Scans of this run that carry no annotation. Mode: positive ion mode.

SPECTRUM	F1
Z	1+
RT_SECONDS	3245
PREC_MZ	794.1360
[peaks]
775.4100 0.40
649.9240 0.52
582.0591 1.00
550.0101 0.80
507.8090 0.81
423.7551 0.27
395.1310 0.34
308.2110 0.38
184.0461 0.56
137.1610 0.28
$$$$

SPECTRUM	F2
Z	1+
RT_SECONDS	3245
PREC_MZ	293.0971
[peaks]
275.1660 0.10
237.2301 0.08
197.0850 0.06
148.9170 0.22
122.9490 0.70
121.0831 0.06
101.0440 1.00
71.0411 0.06
58.9210 0.09
56.9440 0.11
$$$$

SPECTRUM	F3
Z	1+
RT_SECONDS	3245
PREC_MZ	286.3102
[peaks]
269.9210 0.25
213.0431 0.25
97.1100 0.26
88.0280 0.23
85.0831 0.72
82.9890 0.19
81.0830 0.21
71.0981 0.18
68.9260 0.24
57.0070 1.00
$$$$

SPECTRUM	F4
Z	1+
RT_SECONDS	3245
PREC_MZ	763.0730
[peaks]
663.3050 0.06
619.9550 0.06
572.6180 0.05
483.0570 0.08
385.7860 0.05
357.1330 0.05
286.1910 0.11
183.9631 0.07
102.0680 1.00
88.1160 0.33
$$$$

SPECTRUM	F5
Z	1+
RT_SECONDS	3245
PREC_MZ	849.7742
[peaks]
578.4771 0.34
576.9340 0.26
576.4990 0.74
575.5471 0.36
552.6390 0.32
550.4890 1.00
549.3330 0.19
265.1480 0.19
183.9250 0.38
125.1350 0.19
$$$$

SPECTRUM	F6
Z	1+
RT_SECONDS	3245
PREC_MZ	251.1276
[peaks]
233.0420 0.10
163.0330 0.05
152.9940 0.07
149.0390 0.24
120.0751 0.06
117.0240 0.04
98.9971 0.23
95.1340 0.08
58.9971 1.00
56.9310 0.11
$$$$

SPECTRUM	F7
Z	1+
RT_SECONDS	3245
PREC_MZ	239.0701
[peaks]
221.1420 1.00
183.0780 0.11
123.0620 0.12
109.0470 0.12
104.9970 0.28
95.0380 0.14
91.0181 0.44
89.0230 0.30
73.0480 0.29
57.0520 0.22
$$$$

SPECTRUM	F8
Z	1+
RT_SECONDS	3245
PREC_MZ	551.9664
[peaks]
509.8550 0.18
467.8391 0.41
425.8260 0.69
383.6740 1.00
355.8000 0.27
297.2151 0.11
241.0710 0.12
239.1250 0.19
223.0880 0.13
221.1360 0.14
$$$$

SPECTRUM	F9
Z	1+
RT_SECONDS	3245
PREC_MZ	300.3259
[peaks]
282.2820 0.19
281.8831 0.20
255.2121 0.19
239.7730 0.24
114.0200 0.23
97.0110 0.43
85.0840 0.46
71.0330 0.34
69.0180 0.21
57.0660 1.00
$$$$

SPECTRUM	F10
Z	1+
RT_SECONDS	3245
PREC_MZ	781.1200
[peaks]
598.7220 0.07
583.9091 0.27
551.9080 0.58
524.8740 0.24
510.1080 0.23
468.0330 0.09
425.7810 0.08
399.8990 0.07
184.0530 0.15
88.0581 1.00
$$$$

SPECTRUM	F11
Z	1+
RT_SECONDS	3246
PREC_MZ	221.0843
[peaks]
208.9770 0.12
177.0700 0.06
149.0011 1.00
135.0230 0.05
93.0171 0.13
91.0520 0.29
75.0400 0.10
73.0280 0.29
56.9061 0.05
44.9310 0.05
$$$$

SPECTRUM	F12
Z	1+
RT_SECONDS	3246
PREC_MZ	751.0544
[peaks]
621.0370 0.05
550.0801 0.04
511.6660 0.07
506.6700 0.03
421.1040 0.03
356.7421 0.06
354.8050 0.04
266.9990 0.04
102.1361 0.19
88.0291 1.00
$$$$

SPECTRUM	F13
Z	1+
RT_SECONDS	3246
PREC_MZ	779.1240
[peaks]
609.1451 0.22
595.0010 0.27
581.9391 0.42
550.0610 0.42
517.8620 0.22
513.7820 0.23
486.8460 0.19
483.8560 0.24
471.8840 0.30
102.0960 1.00
$$$$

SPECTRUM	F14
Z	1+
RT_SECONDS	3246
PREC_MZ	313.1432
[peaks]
225.9730 0.69
225.0420 0.37
203.2250 0.66
149.0231 0.61
139.0500 0.81
92.0390 0.43
91.0461 1.00
81.0820 0.29
57.0271 0.29
54.9530 0.37
$$$$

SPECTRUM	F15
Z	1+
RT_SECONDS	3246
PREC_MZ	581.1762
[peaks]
549.8300 0.15
507.8360 0.30
465.8970 0.87
423.8770 1.00
423.4970 0.38
412.0990 0.54
411.0431 0.22
382.0640 0.72
353.6650 0.60
197.0890 0.21
$$$$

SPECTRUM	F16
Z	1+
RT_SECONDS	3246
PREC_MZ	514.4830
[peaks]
386.8800 0.04
372.7410 0.04
355.1100 0.03
327.1140 0.05
127.1520 0.03
118.9911 0.12
102.1000 1.00
89.0980 0.17
88.1200 0.64
74.0651 0.04
$$$$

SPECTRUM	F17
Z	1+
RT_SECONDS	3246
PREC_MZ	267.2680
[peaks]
109.1300 0.26
100.9671 0.20
98.9970 0.31
97.0780 0.22
95.1130 0.31
83.0551 0.23
81.0060 0.20
71.0700 0.18
69.0271 0.29
56.9981 1.00
$$$$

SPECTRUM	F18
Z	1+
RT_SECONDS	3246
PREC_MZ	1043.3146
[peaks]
698.9340 0.23
553.0031 1.00
510.8071 0.45
468.8270 0.71
442.8811 0.19
441.9200 0.26
426.7700 0.60
399.6601 0.31
384.7570 0.48
356.8620 0.24
$$$$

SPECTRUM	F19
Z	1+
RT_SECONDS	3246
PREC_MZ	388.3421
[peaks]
355.1070 0.23
284.9360 0.10
147.0661 0.54
129.0400 1.00
111.1420 0.52
101.1190 0.16
88.0230 0.09
72.9451 0.11
71.0520 0.14
56.9820 0.14
$$$$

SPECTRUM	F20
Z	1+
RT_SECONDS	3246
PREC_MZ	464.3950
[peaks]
431.1021 0.55
361.0300 1.00
360.0870 0.21
358.9490 0.31
343.2981 0.13
149.0631 0.18
102.0990 0.10
90.9850 0.11
74.0250 0.18
73.0380 0.27
$$$$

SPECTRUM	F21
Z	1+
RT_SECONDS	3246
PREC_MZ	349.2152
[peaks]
320.9940 0.06
228.8510 0.24
213.0761 0.07
209.1080 0.06
205.1541 0.05
175.2240 0.05
163.1130 0.06
149.0860 0.21
147.0780 1.00
56.9860 0.23
$$$$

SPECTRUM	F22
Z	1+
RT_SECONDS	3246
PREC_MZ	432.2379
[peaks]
362.0240 0.09
281.0410 0.06
135.0530 0.21
119.0860 1.00
111.1031 0.08
102.0250 0.22
99.0320 0.12
88.1150 0.09
74.0930 0.09
72.9971 0.10
$$$$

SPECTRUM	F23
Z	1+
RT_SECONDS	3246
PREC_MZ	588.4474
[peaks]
570.3150 0.89
553.4600 0.53
540.3340 1.00
486.1651 0.45
411.0440 0.48
356.8880 0.51
351.2030 0.57
243.2000 0.67
201.9520 0.47
197.2060 0.56
$$$$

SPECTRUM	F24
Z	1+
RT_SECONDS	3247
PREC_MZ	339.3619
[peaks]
322.3250 0.41
304.2921 0.58
111.0260 0.54
97.0440 0.82
95.0721 0.51
85.0120 0.52
83.0760 1.00
81.0120 0.40
71.0250 0.45
56.9631 0.82
$$$$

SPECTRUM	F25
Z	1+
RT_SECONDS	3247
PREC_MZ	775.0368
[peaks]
714.9051 0.39
577.9260 0.44
513.8230 0.56
510.1370 0.30
467.8831 0.42
440.8401 0.37
425.7280 0.28
315.2160 1.00
314.2421 0.55
183.9820 0.31
$$$$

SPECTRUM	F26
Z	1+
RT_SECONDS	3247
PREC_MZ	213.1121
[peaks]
213.1160 1.00
141.0320 0.23
125.9931 0.20
111.0281 0.17
99.0630 0.42
96.9730 0.19
83.0110 0.33
69.0400 0.84
56.9110 0.30
54.9630 0.36
$$$$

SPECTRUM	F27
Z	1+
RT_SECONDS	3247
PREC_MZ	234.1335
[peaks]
217.0390 1.00
199.0421 0.22
173.0760 0.98
155.0300 0.81
129.1110 0.11
111.0070 0.52
99.0620 0.09
88.9921 0.10
83.0170 0.12
44.9121 0.14
$$$$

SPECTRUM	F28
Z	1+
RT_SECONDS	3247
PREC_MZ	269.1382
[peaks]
214.0201 0.07
197.2431 0.07
158.0520 0.08
102.0701 0.08
100.0540 0.47
99.0580 1.00
83.0170 0.08
71.0380 0.18
56.9770 0.21
54.9380 0.38
$$$$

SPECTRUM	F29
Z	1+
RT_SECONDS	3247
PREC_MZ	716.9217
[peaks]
606.9811 0.66
592.8831 0.41
522.8140 0.41
511.8430 1.00
494.8331 0.53
469.6910 0.60
468.7301 0.41
427.7690 0.47
426.7920 0.48
357.8550 0.41
$$$$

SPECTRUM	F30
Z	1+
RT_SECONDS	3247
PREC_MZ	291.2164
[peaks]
249.1811 0.16
197.0340 0.42
179.0511 0.17
137.0170 0.11
123.1120 0.18
121.0050 1.00
105.0290 0.24
100.9561 0.13
58.9150 0.21
55.0130 0.14
$$$$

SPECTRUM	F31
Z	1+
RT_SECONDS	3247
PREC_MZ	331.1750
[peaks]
270.9760 0.31
242.0731 0.07
229.0020 0.29
176.9950 0.08
99.0240 1.00
91.0130 0.08
85.0740 0.07
72.9710 0.06
56.9071 0.13
55.0440 0.09
$$$$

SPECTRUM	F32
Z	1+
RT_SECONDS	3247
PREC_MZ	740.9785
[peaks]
617.9310 1.00
575.9731 0.33
535.9440 0.77
508.8051 0.41
493.8321 0.34
451.5010 0.31
424.7220 0.39
299.2760 0.39
184.0680 0.71
88.0870 0.30
$$$$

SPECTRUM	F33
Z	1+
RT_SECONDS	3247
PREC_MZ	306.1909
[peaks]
287.9391 0.05
278.1251 0.05
205.1130 0.07
162.1190 0.05
99.1220 1.00
88.0570 0.68
72.9900 0.14
71.0220 0.05
58.9690 0.04
54.9080 0.08
$$$$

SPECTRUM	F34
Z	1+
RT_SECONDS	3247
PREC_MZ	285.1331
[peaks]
268.9280 0.74
161.0390 0.34
144.0211 0.97
143.0620 1.00
142.0540 0.73
99.0281 0.87
95.0921 0.26
88.0670 0.86
57.0450 0.82
54.9050 0.32
$$$$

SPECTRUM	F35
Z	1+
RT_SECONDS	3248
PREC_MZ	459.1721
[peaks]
299.9680 0.61
299.0320 0.58
240.1050 0.62
239.0641 0.78
226.0531 0.87
224.9691 1.00
221.9700 0.50
221.0030 0.41
167.0651 0.92
148.9650 0.69
$$$$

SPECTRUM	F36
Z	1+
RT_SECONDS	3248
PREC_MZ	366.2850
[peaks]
215.0311 0.09
157.0900 0.14
115.0060 0.13
102.0651 0.12
101.1220 0.29
99.0950 0.20
88.0991 1.00
74.0231 0.08
59.0501 0.15
56.9201 0.43
$$$$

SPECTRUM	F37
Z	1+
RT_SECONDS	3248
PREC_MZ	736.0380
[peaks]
584.0171 0.13
551.9670 0.29
524.7360 0.12
511.8340 0.06
509.9041 0.13
467.9050 0.24
426.1611 0.08
383.9371 0.09
102.0971 1.00
88.1231 0.21
$$$$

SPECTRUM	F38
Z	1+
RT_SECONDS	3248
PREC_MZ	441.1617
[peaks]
400.0310 0.13
371.8210 0.44
371.4240 0.17
357.6900 0.31
353.0720 0.17
102.1420 0.22
100.0860 0.18
98.9770 0.34
88.0660 1.00
58.9310 0.18
$$$$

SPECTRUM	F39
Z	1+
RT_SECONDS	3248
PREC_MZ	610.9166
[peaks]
510.8550 0.22
441.8420 0.12
384.7920 0.30
356.0840 1.00
355.1640 0.85
299.9160 0.13
240.2191 0.13
239.2370 0.23
220.9601 0.15
149.0480 0.17
$$$$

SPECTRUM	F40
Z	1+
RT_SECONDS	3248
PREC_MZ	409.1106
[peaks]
382.9120 0.16
380.8091 0.18
354.7550 0.17
352.7680 0.19
271.1220 1.00
228.9850 0.88
101.0410 0.12
84.9470 0.17
69.0410 0.17
56.9931 0.19
$$$$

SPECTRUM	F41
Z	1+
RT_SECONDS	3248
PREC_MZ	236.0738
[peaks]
219.0750 0.68
180.0980 1.00
179.0790 0.36
140.9430 0.43
107.1220 0.09
104.9320 0.09
95.0050 0.31
58.9240 0.13
57.9260 0.21
57.0650 0.90
$$$$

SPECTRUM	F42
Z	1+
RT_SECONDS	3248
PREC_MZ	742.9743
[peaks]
620.0310 1.00
538.1561 0.31
537.8350 0.56
525.0701 0.17
510.8740 0.77
495.8530 0.65
469.1210 0.22
468.7400 0.22
453.7580 0.32
184.2220 0.20
$$$$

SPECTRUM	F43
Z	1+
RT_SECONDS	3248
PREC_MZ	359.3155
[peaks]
341.3271 0.11
270.0570 0.13
100.0590 0.30
99.0101 1.00
97.0110 0.08
95.0380 0.07
84.9230 0.05
71.0380 0.10
56.9481 0.11
54.9250 0.08
$$$$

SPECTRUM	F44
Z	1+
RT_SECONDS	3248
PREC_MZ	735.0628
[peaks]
619.8630 0.15
582.9401 0.21
550.9081 0.59
508.8470 0.22
466.8400 0.15
424.7470 0.24
382.6501 0.28
102.1060 1.00
88.0990 0.18
74.0180 0.31
$$$$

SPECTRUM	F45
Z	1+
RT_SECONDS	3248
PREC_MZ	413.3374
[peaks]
357.8850 0.58
249.2021 0.33
115.0040 0.40
111.0270 0.88
101.1231 0.52
88.0480 0.39
85.0620 1.00
73.9790 0.54
71.0800 0.97
56.9811 0.85
$$$$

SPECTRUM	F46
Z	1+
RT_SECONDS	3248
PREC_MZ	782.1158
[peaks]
587.9200 0.04
556.3080 0.04
554.8920 0.06
528.9720 0.05
528.5610 0.05
519.4310 0.04
184.9920 0.09
184.0591 1.00
88.0760 0.21
86.0340 0.03
$$$$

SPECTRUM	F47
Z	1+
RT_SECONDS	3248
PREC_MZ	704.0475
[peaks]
585.0190 0.61
552.9590 1.00
525.9670 0.74
511.8631 0.50
510.8470 0.44
468.8490 0.48
426.9960 0.51
399.9041 0.44
357.0670 0.70
184.1081 0.48
$$$$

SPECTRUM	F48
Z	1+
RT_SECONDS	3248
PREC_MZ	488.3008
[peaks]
471.2960 0.07
470.2700 0.07
347.2490 0.08
327.1281 0.23
284.9700 0.06
126.9510 0.10
102.0870 0.27
86.1030 0.08
74.0680 1.00
58.9701 0.08
$$$$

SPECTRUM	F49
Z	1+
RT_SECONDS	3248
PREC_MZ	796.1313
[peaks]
697.2530 0.18
641.0630 0.20
556.2911 0.32
555.9070 0.78
553.2930 0.38
513.7090 0.25
417.6950 0.29
287.3200 0.24
184.0230 0.32
103.1420 1.00
$$$$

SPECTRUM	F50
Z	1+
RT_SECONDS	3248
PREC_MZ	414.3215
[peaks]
396.2130 0.14
359.2561 0.12
358.7731 0.34
308.2511 0.31
295.2010 0.12
133.1430 0.12
97.1320 0.13
88.1240 1.00
85.1131 0.30
74.0430 0.30
$$$$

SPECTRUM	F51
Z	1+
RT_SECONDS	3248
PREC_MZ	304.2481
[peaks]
287.2080 0.04
199.0901 0.09
113.0240 0.11
111.1230 1.00
101.0060 0.03
99.0970 0.08
88.0460 0.09
69.0141 0.40
57.0380 0.05
55.0760 0.06
$$$$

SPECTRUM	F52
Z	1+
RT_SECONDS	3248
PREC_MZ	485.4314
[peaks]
458.5160 0.07
430.9480 0.03
385.7421 0.03
358.8481 0.06
358.4030 0.04
202.1780 0.03
103.0690 0.09
102.0540 0.34
59.9810 1.00
58.9780 0.36
$$$$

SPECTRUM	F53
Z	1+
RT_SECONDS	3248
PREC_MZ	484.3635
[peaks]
467.2370 0.39
391.7771 0.31
382.0821 0.33
356.8081 0.32
133.0720 0.42
101.1061 1.00
89.0350 0.39
87.9500 0.68
85.0861 0.64
56.8970 0.38
$$$$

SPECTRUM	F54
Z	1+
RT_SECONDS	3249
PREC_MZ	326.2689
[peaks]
284.0101 0.07
241.9451 1.00
183.1170 0.08
175.0270 0.05
117.1370 0.06
102.0840 0.07
89.0400 0.06
85.0850 0.11
59.0040 0.30
57.0491 0.07
$$$$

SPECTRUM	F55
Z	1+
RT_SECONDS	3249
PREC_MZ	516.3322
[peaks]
423.0410 0.07
356.3830 0.08
239.2710 0.26
238.9560 0.19
227.0881 0.09
224.9910 0.33
221.0460 0.18
118.9760 0.13
103.0170 0.18
102.1240 1.00
$$$$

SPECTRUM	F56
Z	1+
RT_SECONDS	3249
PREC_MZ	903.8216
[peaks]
801.0190 0.29
662.3730 0.19
606.5520 0.35
604.6960 0.39
604.3140 1.00
603.6380 0.71
602.5771 0.59
121.0260 0.19
82.9451 0.32
81.0061 0.18
$$$$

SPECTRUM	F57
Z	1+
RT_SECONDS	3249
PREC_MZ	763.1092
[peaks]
619.8470 0.10
496.7820 0.07
495.0910 0.12
441.0470 0.07
356.3210 0.06
286.0160 0.05
183.8400 0.06
149.1770 0.05
102.0500 1.00
88.0701 0.33
$$$$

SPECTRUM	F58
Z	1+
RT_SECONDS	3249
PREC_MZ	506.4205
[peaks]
458.0991 0.05
425.2460 0.05
411.1060 0.23
243.0400 0.09
140.8491 0.05
135.1270 0.09
123.0061 1.00
89.0760 0.12
88.0580 0.98
68.9081 0.04
$$$$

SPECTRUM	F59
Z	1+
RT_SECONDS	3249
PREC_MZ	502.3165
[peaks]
485.1761 0.17
414.9580 0.10
345.0330 0.10
344.6620 0.10
299.0290 0.77
166.9800 0.22
149.0551 0.19
121.0350 0.13
89.0890 0.17
88.0751 1.00
$$$$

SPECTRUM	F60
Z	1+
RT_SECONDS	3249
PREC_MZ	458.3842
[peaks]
440.1700 0.12
358.9211 0.14
308.3070 0.45
198.9821 0.12
184.8961 0.11
181.0590 0.19
127.1050 0.39
102.0990 0.21
88.0420 1.00
74.0740 0.12
$$$$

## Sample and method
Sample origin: Homo sapiens
MS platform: Orbitrap Eclipse
Study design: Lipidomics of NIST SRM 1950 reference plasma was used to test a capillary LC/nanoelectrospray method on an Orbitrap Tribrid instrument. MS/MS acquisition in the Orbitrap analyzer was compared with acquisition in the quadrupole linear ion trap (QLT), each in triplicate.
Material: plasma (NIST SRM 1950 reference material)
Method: MS/MS in quadrupole linear ion trap
Data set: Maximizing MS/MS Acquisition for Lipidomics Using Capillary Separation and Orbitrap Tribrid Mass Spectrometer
